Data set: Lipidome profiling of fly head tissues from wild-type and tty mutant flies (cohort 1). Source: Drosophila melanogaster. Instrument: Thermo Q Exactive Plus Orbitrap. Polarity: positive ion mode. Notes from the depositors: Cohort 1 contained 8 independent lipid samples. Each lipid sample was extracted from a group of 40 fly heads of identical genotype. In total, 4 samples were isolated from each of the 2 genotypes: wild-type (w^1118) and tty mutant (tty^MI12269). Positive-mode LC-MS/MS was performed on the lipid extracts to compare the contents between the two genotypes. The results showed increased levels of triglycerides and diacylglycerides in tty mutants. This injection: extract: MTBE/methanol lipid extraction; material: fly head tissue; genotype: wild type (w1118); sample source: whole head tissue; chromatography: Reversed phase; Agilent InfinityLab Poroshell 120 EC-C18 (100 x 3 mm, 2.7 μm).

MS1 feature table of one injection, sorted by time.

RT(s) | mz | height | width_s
506 | 725.350 | 1.4e5 | 14
506 | 472.340 | 8.4e4 | 13
506 | 416.337 | 7.7e4 | 16
506 | 641.267 | 7.5e4 | 9
506 | 366.285 | 7.3e4 | 10
506 | 599.309 | 6.9e4 | 16
506 | 368.292 | 6.1e4 | 12
507 | 450.333 | 3.9e5 | 17
507 | 533.388 | 2.9e5 | 12
507 | 614.330 | 1.8e5 | 18
507 | 512.228 | 1.1e5 | 12
507 | 444.308 | 6.8e4 | 15
507 | 509.369 | 6.7e4 | 8
507 | 364.229 | 1.9e5 | 13
507 | 475.284 | 1.3e5 | 10
507 | 474.306 | 7.0e4 | 13
508 | 313.143 | 1.4e5 | 15
508 | 408.286 | 1.1e5 | 16
508 | 311.221 | 8.2e4 | 8
508 | 302.144 | 6.0e4 | 18
508 | 579.293 | 6.5e5 | 16
508 | 598.306 | 3.5e5 | 18
508 | 414.284 | 1.1e5 | 13
508 | 545.268 | 8.0e4 | 17
509 | 396.332 | 3.2e5 | 12
509 | 421.298 | 1.1e5 | 15
509 | 328.248 | 1.0e5 | 11
509 | 465.207 | 8.1e4 | 16
509 | 558.375 | 8.0e4 | 9
509 | 393.161 | 7.6e4 | 11
509 | 522.249 | 6.7e4 | 11
509 | 534.390 | 6.6e4 | 11
509 | 629.423 | 6.5e4 | 8
509 | 738.463 | 2.3e5 | 9
509 | 366.263 | 1.6e5 | 20
509 | 620.288 | 1.1e5 | 18
509 | 361.441 | 6.6e4 | 14
509 | 405.186 | 5.8e4 | 18
510 | 580.296 | 2.0e5 | 15
510 | 305.159 | 1.6e5 | 13
